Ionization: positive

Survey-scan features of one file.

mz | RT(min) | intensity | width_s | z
498.392 | 11.94 | 2.5e1 | 6 | -
137.962 | 11.94 | 1.4e1 | 12 | -
484.375 | 11.95 | 6.9e1 | 9 | -
139.986 | 11.95 | 4.9e1 | 23 | -
423.324 | 11.95 | 4.7e1 | 3 | -
291.244 | 11.95 | 4.2e1 | 4 | -
115.962 | 11.95 | 3.3e1 | 6 | -
117.953 | 11.95 | 1.2e1 | 6 | -
366.314 | 11.96 | 5.8e1 | 3 | -
158.957 | 11.96 | 5.7e1 | 13 | -
184.983 | 11.96 | 3.7e1 | 5 | -
241.878 | 11.96 | 1.6e1 | 4 | -
489.333 | 11.97 | 7.5e1 | 9 | -
396.326 | 11.97 | 5.6e1 | 11 | -
440.346 | 11.97 | 7.5e1 | 5 | 1
454.364 | 11.97 | 3.6e1 | 5 | -
186.954 | 11.98 | 2.7e1 | 5 | -
496.339 | 11.98 | 2.4e1 | 6 | -
143.958 | 11.99 | 3.7e1 | 5 | -
130.964 | 11.99 | 2.0e1 | 10 | -
243.889 | 11.99 | 1.1e1 | 5 | -
113.011 | 12.00 | 2.2e1 | 13 | -
112.515 | 12.00 | 2.0e1 | 12 | -
534.352 | 12.00 | 1.4e1 | 6 | -
113.962 | 12.01 | 4.6e1 | 26 | -
485.378 | 12.01 | 2.4e1 | 3 | -
182.955 | 12.02 | 1.5e1 | 5 | -
489.324 | 12.03 | 5.8e1 | 6 | -
459.322 | 12.03 | 4.8e1 | 13 | -
468.369 | 12.03 | 1.6e1 | 8 | -
397.332 | 12.03 | 1.2e1 | 3 | -
137.968 | 12.03 | 1.2e1 | 5 | -
402.282 | 12.03 | 5.6e1 | 3 | -
423.321 | 12.03 | 4.3e1 | 6 | -
467.345 | 12.03 | 2.7e1 | 3 | -
437.339 | 12.03 | 1.7e1 | 5 | -
243.881 | 12.03 | 1.7e1 | 3 | -
366.317 | 12.05 | 5.7e1 | 7 | -
336.281 | 12.05 | 3.9e1 | 4 | -
380.325 | 12.05 | 3.8e1 | 3 | -
158.960 | 12.06 | 5.3e1 | 8 | -
410.340 | 12.06 | 4.4e1 | 6 | -
186.961 | 12.06 | 3.1e1 | 4 | -
454.366 | 12.07 | 2.9e1 | 7 | -
100.010 | 12.07 | 1.5e1 | 8 | -
358.260 | 12.08 | 4.5e1 | 7 | -
143.955 | 12.08 | 3.6e1 | 6 | -
111.516 | 12.08 | 3.6e1 | 18 | -
101.065 | 12.08 | 1.3e1 | 6 | -
446.307 | 12.10 | 3.8e1 | 14 | -
182.956 | 12.10 | 3.2e1 | 2 | -
489.331 | 12.11 | 5.4e1 | 9 | -
158.956 | 12.13 | 5.9e1 | 4 | -
379.303 | 12.14 | 5.8e1 | 10 | -
158.961 | 12.14 | 5.2e1 | 9 | -
113.014 | 12.14 | 2.4e1 | 8 | -
372.272 | 12.14 | 2.1e1 | 3 | -
493.302 | 12.14 | 1.6e1 | 3 | -
533.351 | 12.14 | 3.1e1 | 4 | -
349.291 | 12.15 | 2.4e1 | 5 | -
366.333 | 12.16 | 5.4e1 | 6 | -
154.964 | 12.16 | 1.5e1 | 4 | -
459.318 | 12.17 | 4.3e1 | 3 | -
128.946 | 12.17 | 2.2e1 | 3 | -
156.992 | 12.17 | 1.7e1 | 6 | -
322.291 | 12.17 | 1.2e1 | 3 | -
533.358 | 12.18 | 2.8e1 | 3 | -
393.312 | 12.18 | 1.7e1 | 6 | -
117.956 | 12.18 | 1.7e1 | 4 | -
454.290 | 12.19 | 6.7e1 | 3 | -
115.961 | 12.19 | 2.4e1 | 13 | -
405.251 | 12.19 | 1.7e1 | 4 | -
165.984 | 12.19 | 1.7e1 | 7 | -
100.007 | 12.19 | 1.2e1 | 5 | -
441.357 | 12.19 | 2.1e1 | 8 | -
396.327 | 12.20 | 4.5e1 | 7 | -
358.256 | 12.20 | 4.1e1 | 5 | -
446.314 | 12.21 | 2.2e1 | 3 | -
579.283 | 12.21 | 1.6e1 | 3 | -
349.282 | 12.22 | 3.5e1 | 6 | -
459.324 | 12.23 | 3.8e1 | 4 | -
145.951 | 12.23 | 1.9e1 | 4 | -
130.966 | 12.23 | 1.7e1 | 4 | -
416.295 | 12.24 | 2.1e1 | 6 | -
328.249 | 12.24 | 1.4e1 | 5 | -
100.012 | 12.24 | 1.3e1 | 3 | -
184.983 | 12.25 | 3.9e1 | 15 | -
182.964 | 12.27 | 3.2e1 | 6 | -
243.880 | 12.28 | 1.6e1 | 7 | -
459.320 | 12.29 | 2.6e1 | 3 | -
112.514 | 12.29 | 2.4e1 | 13 | -
327.247 | 12.30 | 5.1e1 | 6 | -
158.959 | 12.30 | 5.0e1 | 8 | -
415.298 | 12.30 | 4.6e1 | 6 | -
186.966 | 12.30 | 3.6e1 | 3 | -
140.991 | 12.30 | 2.5e1 | 9 | -
141.963 | 12.31 | 6.7e1 | 3 | -
154.987 | 12.31 | 1.3e1 | 4 | -
165.981 | 12.32 | 1.7e1 | 3 | -
138.969 | 12.32 | 1.4e1 | 5 | -
